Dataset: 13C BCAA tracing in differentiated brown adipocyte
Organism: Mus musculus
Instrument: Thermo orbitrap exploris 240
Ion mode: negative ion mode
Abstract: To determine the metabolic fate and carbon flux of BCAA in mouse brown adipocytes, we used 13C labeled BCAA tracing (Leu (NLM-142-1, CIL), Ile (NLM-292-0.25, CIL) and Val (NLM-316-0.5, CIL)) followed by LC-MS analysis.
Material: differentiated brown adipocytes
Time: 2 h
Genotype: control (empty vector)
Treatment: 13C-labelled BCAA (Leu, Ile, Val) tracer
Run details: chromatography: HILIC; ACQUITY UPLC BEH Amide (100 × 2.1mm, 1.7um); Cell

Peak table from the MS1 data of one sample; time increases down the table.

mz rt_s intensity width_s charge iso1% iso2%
253.217 43 1.4e7 4 - - -
487.328 43 1.2e7 4 - - -
227.202 43 1.1e7 4 - - -
199.170 43 7.7e6 4 - - -
490.302 43 7.0e6 4 - - -
241.217 43 4.8e6 4 - - -
351.219 43 4.7e6 4 1 18 -
293.176 43 3.6e6 3 1 24 -
337.236 43 2.9e6 4 1 14 -
80.965 43 2.3e6 3 - - -
379.252 43 2.3e6 4 - - -
269.249 43 2.3e6 4 - - -
301.217 43 2.2e6 3 - - -
202.084 43 2.1e6 4 - - -
465.280 43 1.8e6 5 - - -
213.186 43 1.6e6 4 - - -
239.202 43 1.3e6 4 - - -
141.017 44 6.0e6 18 - - -
201.026 44 2.1e6 4 - - -
217.003 44 1.9e6 4 - - -
182.046 44 1.5e6 5 - - -
209.949 45 1.1e7 3 1 13 14
146.966 45 6.1e6 5 - - -
157.123 46 6.3e6 4 1 10 -
202.967 47 8.3e6 8 1 8 66
129.056 47 2.6e6 2 - - -
158.977 47 1.1e6 6 1 7 65
204.981 48 1.5e6 6 1 6 4
220.053 48 1.2e6 3 - - -
153.982 49 5.1e6 3 - - -
129.056 50 9.0e6 4 - - -
217.079 50 2.5e6 14 - - -
293.141 53 2.3e6 10 - - -
220.053 53 1.8e6 10 - - -
137.080 53 1.2e6 6 - - -
227.202 55 1.2e6 4 1 16 -
115.004 55 1.3e6 5 - - -
146.959 56 2.6e6 5 - - -
135.072 56 1.7e6 9 - - -
199.171 56 1.6e6 3 - - -
153.982 56 1.5e6 5 - - -
122.976 57 6.5e6 3 - - -
112.955 57 1.1e6 5 - - -
135.076 58 2.0e8 10 1 0 1
129.056 58 1.3e7 8 1 6 2
134.073 58 1.1e7 7 - - -
155.002 58 1.4e6 21 - - -
347.016 60 2.1e6 11 1 8 69
202.072 60 1.3e6 10 - - -
135.076 61 1.8e8 7 1 0 1
144.962 61 9.4e6 5 - - -
157.123 61 3.1e6 7 1 11 -
122.976 61 8.8e6 3 - - -
202.079 66 2.1e8 17 1 15 -
189.955 66 1.5e7 9 1 4 -
144.962 66 1.4e7 5 - - -
188.946 66 1.5e6 16 - - -
402.889 67 4.7e6 15 1 15 47
378.910 67 2.6e6 11 1 16 -
190.955 67 1.4e6 12 - - -
188.957 67 1.3e6 16 - - -
190.943 67 1.1e6 13 - - -
146.959 68 9.7e6 11 - - -
400.892 68 3.8e6 15 1 17 -
146.966 68 3.7e6 8 - - -
380.907 68 3.2e6 12 1 15 50
148.956 68 1.6e6 10 1 8 -
188.952 68 2.0e8 16 - - -
190.949 68 1.3e8 15 1 8 16
273.929 68 2.2e6 48 - - -
202.073 68 1.6e6 22 - - -
272.952 68 1.4e6 50 - - -
246.910 68 1.3e6 21 - - -
284.940 68 1.1e6 21 1 13 75
115.040 69 1.3e6 3 - - -
120.057 71 2.8e7 3 - - -
78.919 71 7.5e6 3 - - -
235.082 71 2.5e6 8 1 11 -
80.917 72 9.4e6 6 - - -
122.976 73 1.9e7 13 - - -
115.040 75 4.7e6 5 - - -
120.057 76 5.3e7 7 1 0 -
137.080 76 1.1e6 13 - - -
135.076 77 1.6e8 8 - - -
129.056 77 1.0e7 13 1 6 3
115.040 77 4.4e6 7 - - -
202.967 77 2.4e6 4 - - -
223.082 77 2.2e6 3 - - -
134.073 78 8.2e6 12 - - -
276.145 79 6.1e6 11 1 14 1
209.949 79 1.9e6 5 - - -
140.986 79 1.0e6 27 - - -
135.076 80 1.6e8 7 - - -
120.057 80 4.9e7 9 - - -
146.966 80 3.4e6 12 - - -
217.079 80 1.5e6 11 - - -
202.074 80 1.3e6 10 - - -
122.976 81 2.2e7 13 1 2 -
155.002 81 1.5e6 9 - - -
202.967 82 3.6e6 10 - - -
